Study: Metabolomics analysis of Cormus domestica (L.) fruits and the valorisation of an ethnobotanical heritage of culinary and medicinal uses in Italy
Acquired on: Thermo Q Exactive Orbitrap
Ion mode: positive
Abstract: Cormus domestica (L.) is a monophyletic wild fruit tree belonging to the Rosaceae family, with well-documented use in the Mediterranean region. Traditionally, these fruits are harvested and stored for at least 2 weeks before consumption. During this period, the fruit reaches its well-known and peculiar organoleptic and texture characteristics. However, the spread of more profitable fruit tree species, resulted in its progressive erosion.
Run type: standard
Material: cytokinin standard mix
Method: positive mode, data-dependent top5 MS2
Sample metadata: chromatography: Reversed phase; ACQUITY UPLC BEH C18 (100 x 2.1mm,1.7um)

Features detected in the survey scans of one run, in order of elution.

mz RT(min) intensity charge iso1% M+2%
111.022 5.74 1.7e5 - - -
173.117 5.75 4.7e5 - - -
202.180 5.75 4.3e5 - - -
221.126 5.75 1.5e5 - - -
151.008 5.75 1.5e5 - - -
267.120 5.76 1.4e6 1 13 -
251.125 5.76 1.1e6 1 15 -
199.144 5.76 4.2e5 - - -
262.165 5.76 4.1e5 - - -
290.196 5.76 2.4e5 - - -
248.149 5.76 1.4e5 - - -
262.201 5.78 4.5e5 - - -
237.052 5.78 4.2e5 - - -
198.149 5.78 2.4e5 - - -
276.181 5.78 2.4e5 - - -
255.099 5.78 1.9e5 - - -
96.953 5.78 1.7e5 - - -
342.264 5.79 1.2e6 1 20 -
215.070 5.79 6.1e5 - - -
101.096 5.80 6.9e5 - - -
384.274 5.80 2.9e5 - - -
220.131 5.80 2.4e5 - - -
281.100 5.80 2.0e5 - - -
178.159 5.80 2.0e5 - - -
172.988 5.82 2.1e5 - - -
228.159 5.82 2.0e5 - - -
113.071 5.82 1.5e5 - - -
197.078 5.83 1.0e6 - - -
205.083 5.83 4.9e5 - - -
225.149 5.83 2.8e5 - - -
283.152 5.83 1.7e5 - - -
251.185 5.85 9.7e5 - - -
175.096 5.85 2.8e5 - - -
247.085 5.85 2.0e5 - - -
153.054 5.85 1.8e5 - - -
253.216 5.85 1.7e5 - - -
228.232 5.85 1.6e5 - - -
144.032 5.85 1.4e5 - - -
150.128 5.85 1.3e5 - - -
125.096 5.86 9.5e5 - - -
179.107 5.86 4.4e5 - - -
119.060 5.86 1.9e5 - - -
107.070 5.87 1.1e6 - - -
180.159 5.87 6.0e5 - - -
337.700 5.87 4.4e5 - - -
116.990 5.87 1.5e5 - - -
141.127 5.87 1.5e5 - - -
166.086 5.87 1.2e5 - - -
208.191 5.89 1.2e6 - - -
137.132 5.89 6.9e5 - - -
199.094 5.89 3.2e5 - - -
287.146 5.89 2.5e5 - - -
284.295 5.89 1.4e5 - - -
184.133 5.90 1.8e5 - - -
202.144 5.90 1.5e5 - - -
104.071 5.90 1.5e5 - - -
138.091 5.90 1.4e5 - - -
277.141 5.91 1.1e6 - - -
295.152 5.91 8.1e5 - - -
300.217 5.91 3.6e5 - - -
280.212 5.91 2.8e5 - - -
172.988 5.91 2.2e5 - - -
101.060 5.93 7.7e5 - - -
237.148 5.93 6.2e5 - - -
235.154 5.93 4.1e5 - - -
186.149 5.93 2.6e5 - - -
100.932 5.93 1.7e5 - - -
240.128 5.93 1.6e5 - - -
183.078 5.94 1.5e6 - - -
246.206 5.94 9.3e5 - - -
239.104 5.94 3.8e5 - - -
105.070 5.94 3.3e5 - - -
285.101 5.94 2.9e5 - - -
111.023 5.94 1.8e5 - - -
108.926 5.94 1.5e5 - - -
118.982 5.94 1.5e5 - - -
161.096 5.95 1.4e6 1 12 -
191.104 5.95 1.2e6 - - -
205.060 5.95 7.9e5 - - -
201.088 5.95 6.7e5 - - -
214.180 5.95 5.5e5 - - -
291.119 5.95 2.4e5 - - -
295.115 5.95 2.2e5 - - -
165.091 5.95 2.2e5 - - -
93.070 5.95 1.8e5 - - -
178.964 5.95 1.4e5 - - -
267.158 5.95 1.3e5 - - -
133.101 5.97 7.7e5 - - -
153.054 5.97 1.7e5 - - -
216.159 5.97 1.4e5 - - -
211.132 5.98 3.6e5 - - -
276.217 5.98 2.0e5 - - -
147.014 5.98 1.7e5 - - -
182.023 5.99 4.4e5 - - -
255.084 5.99 4.0e5 - - -
193.131 6.01 4.9e5 - - -
259.058 6.01 2.1e5 - - -
149.018 6.01 1.5e5 - - -
177.055 6.02 1.8e5 - - -
116.990 6.02 1.6e5 - - -
217.047 6.04 2.3e5 - - -
153.052 6.04 1.8e5 - - -
213.160 6.04 1.7e5 - - -
156.138 6.04 1.4e5 - - -
181.050 6.05 2.2e5 - - -
212.164 6.05 2.1e5 - - -
132.065 6.05 1.6e5 - - -
253.141 6.06 1.1e6 - - -
193.119 6.06 3.4e5 - - -
183.099 6.06 3.4e5 - - -
271.115 6.06 2.6e5 - - -
119.982 6.06 2.2e5 - - -
129.959 6.06 1.4e5 - - -
235.094 6.06 1.3e5 - - -
135.117 6.08 3.4e5 - - -
196.130 6.08 3.2e5 - - -
249.045 6.08 1.8e5 - - -
205.056 6.08 1.4e5 - - -
174.988 6.08 1.4e5 - - -
311.146 6.09 1.7e5 - - -
119.060 6.09 1.5e5 - - -
237.110 6.10 1.5e6 1 13 -
197.114 6.10 9.4e5 - - -
174.149 6.10 4.7e5 - - -
94.955 6.10 3.6e5 - - -
177.088 6.10 1.8e5 - - -
253.104 6.12 9.2e5 - - -
96.044 6.12 1.8e5 - - -
88.952 6.12 1.3e5 - - -
213.109 6.13 4.6e5 - - -
233.078 6.13 4.2e5 - - -
276.181 6.13 4.1e5 - - -
248.149 6.13 2.2e5 - - -
309.131 6.13 1.7e5 - - -
155.029 6.13 1.6e5 - - -
224.126 6.14 2.7e5 - - -
225.149 6.14 2.0e5 - - -
149.060 6.14 2.0e5 - - -
202.144 6.14 1.6e5 - - -
200.128 6.14 1.5e5 - - -
309.167 6.16 2.9e5 - - -
228.232 6.16 2.0e5 - - -
96.953 6.16 1.5e5 - - -
129.091 6.17 9.4e5 - - -
129.127 6.17 1.8e5 - - -
253.216 6.17 1.4e5 - - -
83.085 6.18 6.5e5 - - -
274.201 6.18 3.4e5 - - -
246.170 6.18 3.2e5 - - -
164.143 6.18 2.7e5 - - -
285.131 6.18 2.5e5 - - -
195.138 6.20 1.5e6 - - -
213.149 6.20 9.2e5 - - -
121.101 6.20 8.0e5 - - -
230.175 6.20 7.8e5 - - -
262.165 6.20 2.6e5 - - -
414.269 6.20 1.6e5 - - -
135.044 6.20 1.5e5 - - -
210.149 6.20 1.4e5 - - -
280.212 6.21 1.5e6 - - -
235.154 6.21 1.2e6 - - -
258.206 6.21 1.1e6 - - -
117.091 6.21 1.1e6 - - -
145.086 6.21 9.9e5 - - -
252.180 6.21 9.4e5 - - -
241.142 6.21 1.3e5 - - -
217.143 6.23 1.5e6 - - -
203.128 6.23 7.0e5 - - -
206.139 6.23 5.2e5 - - -
184.133 6.23 2.2e5 - - -
153.091 6.24 6.4e5 - - -
285.167 6.24 4.2e5 - - -
192.099 6.24 4.0e5 - - -
189.112 6.24 4.0e5 - - -
283.152 6.24 1.6e5 - - -
229.141 6.25 1.4e6 - - -
207.159 6.25 6.4e5 - - -
163.039 6.25 5.5e5 - - -
252.217 6.25 2.9e5 - - -
216.159 6.25 2.2e5 - - -
116.990 6.25 1.9e5 - - -
149.018 6.25 1.8e5 - - -
152.107 6.25 1.4e5 - - -
217.047 6.27 4.2e5 - - -
130.123 6.27 3.5e5 - - -
160.076 6.27 1.8e5 - - -
147.014 6.27 1.4e5 - - -
249.146 6.28 5.0e5 - - -
249.110 6.28 4.8e5 - - -
227.164 6.28 2.1e5 - - -
163.965 6.28 1.5e5 - - -
88.952 6.28 1.4e5 - - -
98.961 6.28 1.4e5 - - -
135.982 6.29 1.3e6 - - -
197.114 6.29 8.0e5 - - -
129.066 6.29 1.9e5 - - -
107.028 6.29 1.5e5 - - -
202.180 6.29 1.2e5 - - -
171.979 6.31 9.7e5 - - -
115.075 6.31 9.2e5 - - -
227.126 6.32 6.9e5 - - -
147.044 6.32 1.5e5 - - -
253.216 6.32 1.4e5 - - -
199.094 6.32 1.4e5 - - -
230.139 6.33 1.2e6 - - -
240.196 6.33 4.9e5 - - -
233.094 6.33 3.8e5 - - -
279.090 6.33 3.5e5 - - -
195.066 6.33 3.3e5 - - -
149.096 6.33 2.2e5 - - -
119.060 6.33 1.7e5 - - -
127.050 6.33 1.7e5 - - -
141.071 6.33 1.7e5 - - -
249.045 6.33 1.4e5 - - -
155.029 6.33 1.3e5 - - -
127.112 6.35 6.4e5 - - -
311.146 6.35 2.0e5 - - -
228.232 6.36 1.7e5 - - -
128.980 6.37 1.2e6 - - -
192.175 6.37 5.8e5 - - -
256.191 6.37 2.7e5 - - -
163.050 6.37 2.0e5 - - -
122.060 6.37 1.8e5 - - -
133.065 6.37 1.8e5 - - -
237.221 6.37 1.4e5 - - -
233.115 6.39 5.9e5 - - -
211.133 6.39 5.3e5 - - -
200.074 6.39 4.2e5 - - -
118.982 6.39 1.7e5 - - -
100.932 6.39 1.5e5 - - -
111.020 6.39 1.5e5 - - -
120.995 6.39 1.5e5 - - -
139.018 6.39 1.3e5 - - -
222.056 6.40 5.3e5 - - -
329.193 6.40 2.5e5 - - -
118.982 6.40 1.5e5 - - -
169.086 6.42 7.6e5 - - -
186.149 6.42 5.8e5 - - -
215.164 6.42 1.7e5 - - -
138.091 6.43 1.5e5 - - -
147.014 6.43 1.5e5 - - -
98.961 6.43 1.4e5 - - -
297.279 6.43 1.3e5 - - -
278.211 6.44 7.1e5 - - -
301.162 6.44 2.8e5 - - -
216.159 6.44 2.2e5 - - -
116.990 6.44 1.9e5 - - -
224.128 6.44 1.8e5 - - -
165.127 6.44 1.7e5 - - -
235.169 6.44 1.4e5 - - -
132.065 6.44 1.4e5 - - -
293.136 6.46 1.0e6 - - -
213.148 6.46 2.5e5 - - -
316.212 6.46 1.6e5 - - -
210.118 6.46 1.6e5 - - -
88.952 6.46 1.5e5 - - -
203.128 6.47 9.9e5 - - -
189.112 6.47 7.0e5 - - -
236.126 6.47 3.2e5 - - -
165.088 6.47 3.2e5 - - -
167.067 6.47 1.8e5 - - -
149.018 6.47 1.5e5 - - -
230.175 6.48 1.6e5 - - -
171.959 6.50 1.6e5 - - -
251.163 6.51 1.7e5 - - -
129.959 6.51 1.6e5 - - -
199.094 6.51 1.3e5 - - -
218.175 6.54 3.7e5 - - -
225.148 6.54 2.1e5 - - -
414.269 6.54 1.7e5 - - -
135.044 6.54 1.4e5 - - -
200.201 6.55 6.9e5 - - -
297.196 6.55 5.9e5 - - -
213.109 6.55 5.1e5 - - -
243.156 6.55 3.7e5 - - -
309.131 6.55 1.9e5 - - -
149.018 6.55 1.8e5 - - -
313.162 6.56 1.7e5 - - -
187.126 6.58 4.3e5 - - -
178.159 6.58 3.3e5 - - -
143.034 6.59 5.9e5 - - -
144.138 6.61 8.7e5 - - -
201.148 6.61 5.0e5 - - -
213.148 6.61 2.4e5 - - -
307.152 6.61 2.1e5 - - -
128.019 6.61 1.5e5 - - -
219.026 6.62 4.6e5 - - -
210.118 6.62 2.2e5 - - -
172.094 6.62 1.7e5 - - -
327.178 6.63 1.2e6 - - -
299.146 6.63 4.4e5 - - -
285.131 6.63 2.6e5 - - -
135.039 6.63 2.0e5 - - -
160.076 6.63 1.5e5 - - -
150.112 6.63 1.5e5 - - -
277.128 6.65 6.4e5 - - -
279.120 6.65 6.1e5 - - -
274.201 6.65 2.8e5 - - -
255.149 6.65 2.7e5 - - -
153.054 6.65 1.8e5 - - -
159.101 6.65 1.6e5 - - -
252.128 6.65 1.5e5 - - -
269.136 6.66 5.4e5 - - -
291.157 6.66 4.6e5 - - -
165.091 6.66 2.8e5 - - -
246.170 6.66 2.6e5 - - -
157.050 6.66 2.4e5 - - -
119.981 6.66 2.0e5 - - -
156.081 6.66 1.6e5 - - -
469.277 6.67 8.8e5 - - -
109.065 6.67 5.7e5 - - -
216.196 6.67 5.0e5 - - -
175.133 6.67 3.8e5 - - -
149.023 6.67 3.7e5 - - -
173.093 6.67 2.3e5 - - -
185.153 6.69 8.6e5 - - -
198.149 6.69 2.5e5 - - -
152.008 6.69 1.6e5 - - -
105.070 6.69 1.4e5 - - -
285.242 6.69 1.2e5 - - -
263.125 6.70 3.9e5 - - -
165.127 6.70 1.4e5 - - -
236.168 6.71 1.1e6 - - -
309.227 6.71 6.8e5 - - -
183.099 6.71 2.5e5 - - -
149.096 6.73 1.9e5 - - -
345.188 6.73 1.6e5 - - -
285.167 6.73 1.5e5 - - -
316.212 6.74 1.6e5 - - -
279.157 6.76 1.1e6 - - -
155.029 6.76 1.7e5 - - -
117.091 6.77 1.4e6 - - -
96.953 6.77 1.7e5 - - -
162.992 6.78 1.5e6 - - -
167.143 6.78 1.2e6 - - -
185.154 6.78 1.0e6 - - -
241.141 6.78 6.3e5 - - -
209.153 6.78 3.0e5 - - -
251.163 6.78 1.7e5 - - -
293.172 6.80 5.6e5 - - -
206.071 6.80 2.2e5 - - -
271.263 6.80 1.5e5 - - -
160.990 6.80 1.5e5 - - -
277.141 6.81 1.3e6 - - -
383.110 6.81 7.7e5 - - -
345.154 6.81 7.1e5 - - -
362.181 6.81 5.2e5 - - -
269.099 6.81 4.5e5 - - -
264.144 6.81 1.9e5 - - -
135.044 6.81 1.5e5 - - -
184.133 6.82 9.0e5 - - -
283.152 6.82 2.1e5 - - -
119.060 6.82 1.5e5 - - -
135.101 6.82 1.3e5 - - -
295.152 6.84 8.9e5 - - -
206.115 6.84 7.7e5 - - -
289.177 6.84 5.2e5 - - -
267.195 6.84 3.7e5 - - -
136.062 6.84 1.6e5 - - -
131.950 6.84 1.3e5 - - -
182.029 6.84 1.3e5 - - -
143.034 6.85 5.4e5 - - -
163.050 6.85 1.5e5 - - -
159.102 6.85 1.4e5 - - -
315.178 6.86 8.9e5 - - -
241.029 6.86 6.9e5 - - -
219.047 6.86 3.7e5 - - -
228.232 6.86 2.0e5 - - -
171.959 6.86 1.4e5 - - -
331.217 6.88 8.7e5 1 27 -
299.110 6.88 4.9e5 - - -
293.196 6.88 2.6e5 - - -
199.133 6.88 2.3e5 - - -
149.018 6.88 2.0e5 - - -
175.061 6.88 1.5e5 - - -
194.007 6.88 1.5e5 - - -
221.115 6.89 1.0e6 - - -
213.149 6.89 3.9e5 - - -
212.107 6.89 2.5e5 - - -
263.162 6.90 9.8e5 - - -
223.169 6.90 7.9e5 - - -
299.147 6.90 6.1e5 - - -
160.990 6.90 1.6e5 - - -
149.096 6.90 1.5e5 - - -
210.149 6.90 1.4e5 - - -
201.073 6.92 1.6e5 - - -
167.067 6.92 1.5e5 - - -
179.104 6.93 4.6e5 - - -
181.122 6.95 7.9e5 - - -
203.104 6.95 4.9e5 - - -
174.149 6.95 1.9e5 - - -
172.094 6.95 1.5e5 - - -
119.982 6.96 2.0e5 - - -
263.200 6.96 2.0e5 - - -
96.044 6.96 1.4e5 - - -
136.954 6.96 1.3e5 - - -
139.054 6.97 1.4e6 - - -
143.034 6.97 5.8e5 - - -
216.159 6.97 4.8e5 - - -
238.141 6.97 4.1e5 - - -
